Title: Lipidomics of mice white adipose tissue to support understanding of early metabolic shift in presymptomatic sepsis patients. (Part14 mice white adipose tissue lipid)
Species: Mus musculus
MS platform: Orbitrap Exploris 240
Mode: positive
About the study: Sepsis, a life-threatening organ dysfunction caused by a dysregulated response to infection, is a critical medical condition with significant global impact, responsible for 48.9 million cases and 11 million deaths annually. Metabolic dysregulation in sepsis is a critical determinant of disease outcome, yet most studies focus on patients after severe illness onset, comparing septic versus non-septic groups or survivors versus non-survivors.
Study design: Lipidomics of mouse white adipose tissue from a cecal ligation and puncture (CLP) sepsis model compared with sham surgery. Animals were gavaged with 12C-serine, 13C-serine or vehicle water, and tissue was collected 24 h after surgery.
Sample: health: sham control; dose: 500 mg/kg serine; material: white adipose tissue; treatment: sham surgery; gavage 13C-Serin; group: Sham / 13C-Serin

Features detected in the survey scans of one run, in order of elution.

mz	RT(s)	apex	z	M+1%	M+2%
706.579	651	4.7e5	-	-	-
630.457	651	3.7e5	-	-	-
720.590	651	1.2e6	-	-	-
707.483	651	4.7e5	-	-	-
591.498	651	4.2e5	1	42	-
659.477	651	4.0e5	-	-	-
601.511	651	3.8e5	-	-	-
337.274	652	3.6e6	1	21	-
690.603	652	2.9e6	1	40	14
702.469	652	7.1e5	-	-	-
777.233	652	5.8e5	-	-	-
1229.987	652	5.7e5	-	-	-
775.602	652	4.9e5	-	-	-
778.232	652	4.6e5	-	-	-
678.549	652	8.7e5	-	-	-
769.455	652	5.9e5	1	60	-
1109.167	652	5.0e5	-	-	-
1361.063	652	4.9e5	1	92	-
599.503	653	3.1e6	1	37	-
660.556	653	2.1e6	1	45	-
910.218	653	1.7e6	1	83	70
818.196	653	8.8e5	-	-	-
865.249	653	7.1e5	-	-	-
876.265	653	6.4e5	1	81	-
649.560	653	6.0e5	-	-	-
683.502	653	4.5e5	-	-	-
1104.171	654	1.7e6	1	105	107
701.466	654	1.3e6	-	-	-
774.601	654	1.1e6	-	-	-
721.594	654	6.5e5	-	-	-
635.597	654	6.5e5	-	-	-
767.539	654	6.2e5	-	-	-
1059.313	654	3.7e5	1	97	93
836.615	654	3.6e5	-	-	-
658.475	654	1.4e6	-	-	-
817.193	654	1.0e6	-	-	-
1108.169	654	7.8e5	-	-	-
1488.103	654	7.2e5	1	90	-
679.550	654	4.0e5	-	-	-
1160.231	655	1.0e6	1	104	106
753.563	655	7.2e5	-	-	-
766.536	656	1.3e6	-	-	-
716.434	656	4.3e5	-	-	-
812.616	656	5.9e6	1	57	17
1107.169	656	1.2e6	-	-	-
1133.202	656	6.4e5	1	78	62
1101.267	657	4.1e6	1	86	62
752.559	657	1.7e6	-	-	-
1090.247	657	4.2e5	-	-	-
1106.261	657	3.6e5	-	-	-
1100.266	658	3.5e6	-	-	-
777.562	658	8.4e5	-	-	-
1132.202	658	5.0e5	-	-	-
880.244	659	2.2e6	1	52	26
770.569	660	7.3e5	-	-	-
878.245	661	3.0e6	1	82	-
776.559	661	1.6e6	-	-	-
801.161	662	3.6e5	-	-	-
1178.189	664	4.1e5	1	108	98
771.572	664	3.7e5	-	-	-
670.188	666	4.1e6	1	63	46
774.253	667	3.6e6	1	74	57
996.237	667	4.7e5	1	86	-
1024.268	667	4.7e5	1	98	66
1066.134	667	4.0e5	-	-	-
968.206	668	3.5e6	1	90	84
1086.250	669	9.9e5	1	101	93
1105.264	669	7.2e5	-	-	-
1067.132	669	4.3e5	1	72	45
1065.134	669	4.8e5	-	-	-
746.605	671	6.6e5	-	-	-
1072.235	672	3.0e6	1	98	97
824.616	673	3.8e5	1	49	-
800.617	673	1.4e6	1	55	-
1148.306	675	8.5e5	1	114	108
777.232	677	3.7e5	-	-	-
850.251	678	1.2e6	-	-	-
1226.323	678	4.5e5	-	-	-
851.252	680	8.7e5	-	-	-
1222.325	680	7.5e5	1	115	-
853.250	680	4.1e5	-	-	-
1224.324	681	9.5e5	1	72	-
821.190	682	3.9e5	1	49	18
862.251	683	3.5e6	1	81	67
860.238	683	3.7e5	-	-	-
855.149	684	2.2e6	1	80	83
817.193	684	2.2e6	1	79	72
876.267	684	6.5e5	1	74	65
596.526	686	6.9e5	1	43	-
866.249	687	5.6e5	-	-	-
1058.256	691	1.3e6	1	97	99
878.245	691	3.8e5	-	-	-
658.541	693	9.4e5	1	48	-
663.496	694	4.5e5	1	44	-
984.237	695	4.0e6	1	91	83
1012.266	695	4.7e5	1	91	-
1040.295	695	4.6e5	1	85	86
774.253	698	3.1e6	1	79	57
778.241	698	3.9e5	-	-	-
1100.266	701	2.5e6	1	98	92
660.556	701	1.7e6	1	46	12
681.485	701	6.0e5	1	39	-
1104.174	701	5.6e5	1	105	102
800.617	701	3.5e6	1	52	15
702.543	701	2.3e6	1	44	12
665.512	701	6.6e5	1	46	10
1148.307	701	4.7e5	1	99	-
1105.265	703	4.2e5	1	47	-
1086.249	705	7.0e5	1	103	-
770.570	705	6.9e5	1	49	18
1119.223	705	4.0e5	-	-	-
1072.234	707	1.8e6	1	96	97
1088.249	707	6.7e5	1	72	-
622.541	708	7.6e5	1	46	12
1120.221	708	3.9e5	1	65	-
627.496	708	3.6e5	1	63	18
960.361	709	4.2e5	1	88	76
684.557	711	7.2e5	1	45	-
1163.289	713	5.2e5	1	104	67
1162.290	713	4.3e5	-	-	-
1134.255	714	1.1e6	1	108	-
752.559	715	2.9e6	1	50	-
1190.316	715	5.9e5	1	112	-
838.633	715	4.4e5	1	55	-
1132.330	717	4.4e5	1	106	101
1077.272	719	5.9e5	1	102	62
1076.273	719	5.5e5	-	-	-
759.638	720	3.0e6	1	53	-
788.269	720	2.3e6	1	71	60
728.230	720	9.5e5	1	65	48
785.653	720	6.2e5	1	57	14
1010.250	722	4.4e5	-	-	-
761.645	722	3.7e5	1	25	-
1011.251	723	4.6e5	-	-	-
1005.166	724	2.1e6	1	93	90
1026.281	725	1.8e6	1	94	98
1040.298	725	1.7e6	1	97	86
991.183	725	7.8e5	1	69	41
990.188	725	6.6e5	-	-	-
949.200	726	7.3e5	1	75	74
778.576	726	5.0e5	-	-	-
762.601	728	1.6e6	1	51	13
908.239	729	6.4e6	1	86	76
712.289	729	3.8e5	-	-	-
913.237	730	6.5e5	-	-	-
1074.233	730	1.8e6	1	71	-
936.270	730	5.5e5	1	88	85
964.301	730	5.0e5	-	-	-
1100.266	731	2.9e6	1	101	106
1072.234	731	1.9e6	-	-	-
1105.263	731	6.0e5	-	-	-
965.302	731	5.3e5	-	-	-
1010.167	731	5.2e5	1	81	-
1087.251	732	7.6e5	1	91	57
1086.249	732	6.5e5	-	-	-
1076.228	733	6.3e5	1	49	18
1073.235	734	2.0e6	-	-	-
1104.264	734	1.2e6	-	-	-
1163.286	734	7.8e5	-	-	-
1148.308	734	4.7e5	1	109	-
610.221	736	2.4e6	1	60	43
740.266	736	2.2e6	-	-	-
741.267	736	1.7e6	1	72	34
1134.254	736	2.6e6	1	110	-
1190.316	736	1.1e6	1	118	-
744.261	736	4.5e5	-	-	-
1162.285	738	8.4e5	-	-	-
1164.284	738	7.8e5	1	70	-
622.221	738	4.2e5	1	62	-
1193.316	738	8.5e5	1	56	37
834.260	743	1.1e6	1	79	65
584.525	745	2.3e6	1	38	-
605.454	746	1.4e6	1	40	16
1011.327	747	8.5e5	1	94	64
549.488	747	3.9e5	-	-	-
589.480	747	2.3e6	1	41	9
938.285	749	1.9e6	1	86	72
812.672	749	1.7e6	-	-	-
671.263	749	1.1e6	1	34	-
728.559	749	1.1e6	1	48	-
1010.326	749	9.5e5	-	-	-
791.626	749	5.6e5	-	-	-
777.233	749	4.8e5	-	-	-
1030.173	749	4.4e5	-	-	-
355.070	750	1.7e6	-	-	-
429.089	750	4.1e5	-	-	-
225.043	750	3.7e5	-	-	-
668.263	751	5.7e6	1	66	47
811.669	751	3.0e6	-	-	-
790.623	751	2.6e6	-	-	-
934.346	751	2.6e6	1	80	73
816.215	751	1.7e6	1	80	-
359.029	751	1.0e6	1	35	-
906.315	751	6.5e5	-	-	-
813.675	751	6.3e5	-	-	-
285.010	751	6.1e5	-	-	-
916.229	751	6.0e5	-	-	-
893.447	751	5.7e5	-	-	-
1028.177	751	4.7e5	-	-	-
908.316	751	4.4e5	-	-	-
